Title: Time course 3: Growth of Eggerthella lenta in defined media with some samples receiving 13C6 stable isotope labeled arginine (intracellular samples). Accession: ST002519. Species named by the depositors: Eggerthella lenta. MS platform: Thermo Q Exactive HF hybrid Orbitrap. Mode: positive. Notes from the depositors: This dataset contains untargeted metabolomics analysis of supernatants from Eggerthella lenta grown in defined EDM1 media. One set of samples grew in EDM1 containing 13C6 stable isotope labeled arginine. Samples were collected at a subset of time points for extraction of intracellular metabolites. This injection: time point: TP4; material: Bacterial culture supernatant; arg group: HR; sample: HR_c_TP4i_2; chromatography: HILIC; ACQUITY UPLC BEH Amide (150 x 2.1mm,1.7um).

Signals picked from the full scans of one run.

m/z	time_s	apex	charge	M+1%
103.9557	405	5.1e4	-	-
140.9959	405	5.0e4	-	-
90.0551	406	3.3e5	-	-
106.0864	406	1.9e5	-	-
196.1802	406	1.5e5	-	-
130.0653	406	1.0e5	-	-
75.0936	406	5.6e4	-	-
254.1613	407	4.2e5	1	13
159.0918	407	1.5e5	-	-
146.0602	407	1.4e5	-	-
132.0810	407	8.8e4	-	-
175.1192	407	7.4e4	-	-
103.0543	407	5.1e5	-	-
112.8958	407	3.6e5	-	-
265.1119	407	2.9e5	-	-
114.8929	407	1.0e5	-	-
171.1128	407	7.8e4	-	-
77.0390	408	6.7e5	1	7
281.0093	408	5.0e5	-	-
214.0294	408	2.0e5	-	-
214.1123	408	1.7e5	-	-
203.2237	408	1.3e5	-	-
77.0374	408	8.7e4	-	-
266.1518	408	6.4e4	-	-
325.9598	409	4.2e5	-	-
131.0493	409	4.0e5	1	11
149.0599	409	3.7e5	-	-
409.9212	409	3.1e5	-	-
107.0493	409	2.4e5	-	-
167.0834	409	2.4e5	-	-
445.0331	409	1.7e5	-	-
91.0543	409	1.6e5	-	-
104.0577	409	1.4e5	-	-
493.8823	409	1.0e5	-	-
327.9577	409	9.3e4	-	-
93.0700	409	6.0e4	-	-
166.6897	409	5.8e4	-	-
60.4986	409	5.2e4	-	-
268.8549	409	4.4e4	-	-
411.9191	409	7.4e4	-	-
577.8436	409	5.4e4	-	-
197.0687	410	5.0e4	-	-
214.1090	410	2.2e5	-	-
380.2185	410	1.3e5	1	25
234.1258	411	6.5e5	1	12
374.8089	411	2.5e5	-	-
79.9898	411	1.2e5	-	-
247.0581	411	9.5e4	-	-
126.9210	411	7.9e4	-	-
63.0104	411	7.8e4	-	-
376.8071	411	7.6e4	-	-
294.8436	411	6.1e4	-	-
794.6160	411	5.7e4	-	-
63.0114	411	5.5e4	-	-
878.5766	411	5.0e4	-	-
712.6524	411	4.5e4	-	-
458.7703	412	2.5e5	1	7
542.7321	412	2.1e5	-	-
236.1410	412	1.8e5	-	-
201.0886	412	1.1e5	-	-
710.6547	412	7.5e4	-	-
796.6142	413	5.8e4	-	-
231.1297	413	5.0e4	-	-
214.1337	413	4.6e4	-	-
214.1123	414	1.5e5	-	-
544.7300	414	1.2e5	-	-
460.7685	414	1.1e5	-	-
626.6931	414	1.1e5	-	-
628.6921	414	7.2e4	-	-
156.0424	414	6.6e4	-	-
214.0704	414	2.3e5	-	-
182.1655	414	5.1e4	-	-
196.1529	414	4.2e4	-	-
75.0936	415	5.2e4	-	-
627.8208	415	7.1e4	-	-
214.0548	415	5.9e4	-	-
159.0267	415	4.6e4	-	-
291.9752	416	1.9e5	-	-
132.5294	416	1.6e5	-	-
131.6767	416	1.5e5	-	-
114.8929	416	1.1e5	-	-
375.9366	416	6.9e4	-	-
459.8979	416	6.3e4	-	-
214.9776	416	5.3e4	-	-
75.0317	416	5.0e4	-	-
86.3214	416	4.1e4	-	-
345.1846	417	4.3e5	1	21
112.8959	417	3.2e5	-	-
142.0039	417	1.6e5	-	-
280.8187	417	1.5e5	-	-
282.8163	417	9.8e4	-	-
131.6743	417	9.7e4	-	-
215.1045	417	9.1e4	-	-
232.0270	417	8.3e4	-	-
439.0333	417	8.0e4	-	-
69.0700	417	6.5e4	-	-
543.8595	417	6.1e4	-	-
88.0758	417	3.3e5	-	-
192.0403	417	4.1e4	-	-
437.9055	418	4.4e4	-	-
70.0653	418	3.0e5	-	-
173.1285	418	5.6e4	-	-
135.1143	418	5.1e4	-	-
220.1704	418	4.4e4	-	-
75.0999	420	4.9e5	-	-
120.1035	420	2.5e5	-	-
111.0918	420	1.9e5	-	-
84.0809	420	1.2e5	-	-
353.9444	420	5.5e4	-	-
197.1684	420	5.5e4	-	-
127.0867	420	4.7e4	-	-
74.1082	420	4.6e4	-	-
214.1122	421	1.8e5	-	-
214.0569	421	4.9e4	-	-
92.0370	422	1.3e5	-	-
352.8165	422	4.5e4	-	-
214.1343	422	4.2e4	-	-
198.1769	423	1.5e5	-	-
60.0559	423	8.0e4	-	-
214.1393	423	5.0e4	-	-
174.8959	423	4.8e4	-	-
102.1278	424	2.4e5	-	-
139.9150	424	7.5e4	-	-
115.0867	424	6.6e5	-	-
77.0389	424	5.7e5	-	-
214.1491	424	2.5e5	-	-
196.1615	424	1.4e5	-	-
214.9781	424	7.9e4	-	-
214.0604	424	7.0e4	-	-
268.8547	424	6.6e4	-	-
159.1494	424	4.2e4	-	-
214.1199	425	6.7e4	-	-
196.1840	425	5.3e4	-	-
196.1806	426	1.3e5	-	-
134.1176	426	1.2e5	-	-
150.1127	426	9.0e4	-	-
229.1553	426	8.7e4	-	-
182.0817	426	5.1e4	-	-
119.0857	426	4.8e4	-	-
207.1420	426	6.6e5	1	9
113.1075	426	2.8e5	-	-
92.0370	426	1.9e5	-	-
204.1235	426	1.2e5	-	-
214.0495	426	5.1e4	-	-
150.1278	426	4.4e4	-	-
269.9829	427	2.3e5	-	-
273.0536	427	7.1e4	-	-
92.1103	427	4.2e4	-	-
69.0700	428	5.5e5	-	-
232.0270	428	3.4e5	1	12
133.0994	428	2.3e5	-	-
237.0868	428	1.8e5	-	-
138.1221	428	1.8e5	-	-
104.0707	428	1.5e5	-	-
139.1191	428	1.3e5	-	-
137.1190	428	1.3e5	-	-
91.1133	428	1.1e5	-	-
345.1845	428	1.1e5	-	-
156.0424	428	1.1e5	-	-
448.2104	428	8.6e4	-	-
87.0934	428	8.3e4	-	-
77.0374	428	6.8e4	-	-
196.1560	428	6.1e4	-	-
228.1968	428	6.0e4	-	-
131.6765	428	5.9e4	-	-
132.5296	428	5.1e4	-	-
140.9959	428	4.8e4	-	-
192.0404	428	4.2e4	-	-
126.0550	428	4.2e4	-	-
130.0865	428	3.1e5	1	6
95.0492	428	1.9e5	-	-
214.0672	428	1.8e5	-	-
175.1192	428	1.7e5	-	-
132.0735	428	1.3e5	-	-
132.1113	428	1.3e5	-	-
84.0809	428	1.2e5	-	-
254.0085	428	9.1e4	-	-
132.1310	428	7.7e4	-	-
97.0761	428	7.5e4	-	-
231.1302	428	5.9e4	-	-
260.1512	428	4.8e4	-	-
213.9756	428	4.3e4	-	-
70.0653	429	3.4e5	1	6
128.1184	429	2.0e5	-	-
221.0926	429	1.5e5	-	-
119.1002	429	1.2e5	-	-
114.1278	429	4.7e4	-	-
214.1090	430	2.9e5	-	-
228.1457	430	1.4e5	-	-
237.1760	430	1.1e5	-	-
116.0710	430	6.4e5	-	-
106.0864	432	2.9e5	-	-
62.0602	432	2.3e5	-	-
198.1813	432	7.1e4	-	-
170.1598	432	6.7e4	-	-
197.1683	432	5.0e4	-	-
88.0758	432	1.8e5	-	-
159.9694	432	1.2e5	-	-
214.1455	433	2.6e5	-	-
131.9299	433	5.0e4	-	-
198.1769	434	1.5e5	-	-
287.8891	434	4.4e4	-	-
77.0389	434	5.3e5	1	7
95.0492	434	1.6e5	1	9
113.9638	434	6.7e4	-	-
138.1026	434	5.6e4	-	-
138.9955	434	4.6e4	-	-
223.9883	434	4.2e4	-	-
263.1815	435	1.4e5	-	-
184.9855	435	8.9e4	-	-
172.9566	435	8.2e4	-	-
231.1030	435	5.9e4	-	-
158.0194	435	4.1e4	-	-
214.0441	436	3.9e4	-	-
119.0693	437	1.9e5	-	-
187.0581	437	1.2e5	-	-
97.9689	437	8.5e4	-	-
214.0604	437	6.5e4	-	-
103.9557	437	6.0e4	-	-
90.0914	437	4.0e4	-	-
141.9588	438	5.2e5	-	-
90.0551	438	2.3e5	-	-
60.0446	438	1.8e5	-	-
198.1769	438	1.5e5	-	-
84.0809	438	1.2e5	-	-
197.1683	438	5.3e4	-	-
214.1236	438	4.8e4	-	-
196.2216	438	4.3e4	-	-
236.9390	438	4.2e4	-	-
70.0653	438	3.0e5	-	-
153.1025	438	2.3e5	1	10
136.0759	438	2.0e5	-	-
139.0503	438	5.6e4	-	-
214.1396	438	4.0e4	-	-
214.0325	439	2.5e5	-	-
214.1123	439	1.7e5	-	-
105.0700	439	1.2e5	-	-
214.1191	440	6.6e4	-	-
151.0570	440	4.8e4	-	-
196.1857	440	4.3e4	-	-
209.9970	440	4.9e4	-	-
239.9543	440	4.6e4	-	-
90.0551	441	2.1e5	-	-
102.0551	441	1.9e5	-	-
194.0225	441	1.4e5	-	-
353.0289	441	1.3e5	-	-
175.1192	441	1.3e5	-	-
249.9830	441	1.1e5	-	-
245.0046	441	1.0e5	-	-
248.9751	441	6.7e4	-	-
375.0107	441	6.5e4	-	-
61.0109	441	6.4e4	-	-
352.0214	441	5.2e4	-	-
87.0264	441	4.7e4	-	-
138.0552	442	4.6e5	1	8
122.0813	442	1.3e5	-	-
271.9656	442	1.2e5	-	-
74.0946	442	5.2e4	-	-
157.0974	443	6.0e5	1	8
161.1107	443	4.0e5	-	-
158.0239	443	6.8e4	-	-
163.1115	443	6.5e4	-	-
115.0867	444	7.1e5	-	-
214.1090	444	2.1e5	-	-
114.0663	444	1.5e5	-	-
215.1051	444	6.4e4	-	-
214.1295	444	5.0e4	-	-
214.0604	444	5.6e4	-	-
139.9881	444	4.3e4	-	-
132.1045	445	5.3e4	-	-
103.0866	445	4.6e4	-	-
186.9813	445	4.2e4	-	-
119.0856	445	4.2e4	-	-
104.0707	446	1.4e5	-	-
210.1246	446	4.4e4	-	-
77.0389	447	4.9e5	1	7
146.9805	447	2.8e5	-	-
88.0758	447	1.5e5	-	-
194.1180	448	3.1e5	-	-
214.1496	448	2.0e5	-	-
198.1814	448	7.1e4	-	-
216.0809	448	6.9e4	-	-
103.9557	448	6.2e4	-	-
72.0809	448	6.5e5	-	-
144.9823	448	5.9e5	-	-
84.0809	448	1.3e5	-	-
196.1615	448	1.2e5	-	-
105.0370	448	9.4e4	-	-
213.2074	448	4.9e4	-	-
121.9663	448	4.2e4	-	-
122.0636	449	1.7e5	-	-
75.1002	451	2.6e5	-	-
214.0566	451	5.7e4	-	-
151.1094	452	4.5e5	-	-
198.1769	452	1.4e5	-	-
195.1214	452	4.6e4	-	-
214.1258	452	4.3e4	-	-
145.0974	454	9.4e4	-	-
233.1220	454	4.1e4	-	-
84.0809	455	1.5e5	-	-
142.9482	455	5.4e4	-	-
107.9668	455	4.4e4	-	-
90.9767	455	2.9e5	-	-
304.8940	455	7.0e4	-	-
164.9301	455	4.4e4	-	-
242.9264	456	4.0e4	-	-
214.1496	457	1.5e5	-	-
214.9732	457	9.3e4	-	-
213.2116	457	9.1e4	-	-
89.1074	457	7.7e4	-	-
155.0986	457	6.9e4	-	-
120.1035	457	4.1e5	-	-
133.1166	457	3.0e5	-	-
226.0455	457	2.6e5	-	-
154.0952	457	2.6e5	-	-
98.0602	457	1.5e5	-	-
137.1301	457	1.4e5	-	-
121.0875	457	1.2e5	-	-
362.0203	457	1.1e5	-	-
74.0987	457	1.0e5	-	-
236.1083	457	1.0e5	-	-
140.0684	457	4.2e4	-	-
430.0079	458	4.9e4	-	-
118.0750	459	4.4e5	-	-
362.9266	460	4.4e5	-	-
148.0985	460	4.1e5	-	-
430.9144	460	3.4e5	-	-
294.9392	460	3.1e5	-	-
116.0466	460	2.9e5	-	-
104.0707	460	2.8e5	-	-
162.1125	460	1.7e5	-	-
498.9020	460	1.7e5	-	-
218.1517	460	1.5e5	-	-
566.8891	460	1.3e5	-	-
116.0820	460	1.2e5	-	-
224.1339	460	1.0e5	-	-
211.0695	460	8.1e4	-	-
234.0347	460	8.0e4	-	-
116.0575	460	7.9e4	-	-
116.0849	460	6.8e4	-	-
220.1675	460	6.8e4	-	-
116.1432	460	4.6e4	-	-
637.9620	460	4.5e4	-	-
64.0160	461	4.9e5	-	-
501.9876	461	9.6e4	-	-
331.1689	461	9.3e4	-	-
189.0870	461	7.7e4	-	-
569.9743	461	5.7e4	-	-
634.8764	461	5.6e4	-	-
567.9597	461	4.3e4	-	-
115.7205	461	1.0e5	-	-
180.0747	461	6.9e4	-	-
503.0582	461	5.2e4	-	-
69.0449	461	4.2e4	-	-
296.0096	462	5.5e5	-	-
298.0253	462	3.5e5	-	-
363.9968	462	2.5e5	-	-
329.1533	462	1.6e5	-	-
116.4227	462	1.4e5	-	-
115.7188	462	1.3e5	-	-
246.1157	462	1.2e5	-	-
434.0001	462	1.2e5	-	-
499.9722	462	1.0e5	-	-
433.0550	462	9.6e4	-	-
207.1071	462	8.2e4	-	-
311.2332	462	7.7e4	-	-
435.0705	462	7.6e4	-	-
166.1349	462	6.4e4	-	-
170.0804	462	5.9e4	-	-
87.0442	462	5.4e4	-	-
571.0453	462	5.3e4	-	-
99.0917	462	5.2e4	-	-
197.1664	462	4.7e4	-	-
212.0528	462	4.6e4	-	-
214.1120	463	1.6e5	-	-
431.9844	463	1.5e5	-	-
297.0801	463	1.4e5	-	-
366.0127	463	1.2e5	-	-
230.0376	463	1.1e5	-	-
196.1803	463	1.1e5	-	-
436.1411	463	1.0e5	-	-
365.0673	463	9.6e4	-	-
434.1252	463	9.4e4	-	-
367.0831	463	7.1e4	-	-
214.0645	463	1.3e5	-	-
146.1177	463	8.1e4	-	-
157.0974	463	6.8e4	-	-
501.0424	463	4.1e4	-	-
214.0295	464	2.6e5	-	-
138.0527	464	1.9e5	-	-
60.0446	464	1.6e5	-	-
72.0834	464	7.3e4	-	-
90.0550	464	2.9e5	-	-
198.1768	464	1.4e5	-	-
175.1192	464	1.0e5	-	-
72.0825	464	7.4e4	-	-
141.1388	464	4.2e4	-	-
216.9231	465	6.4e4	-	-
214.2050	465	4.3e4	-	-
87.0918	466	7.2e5	-	-
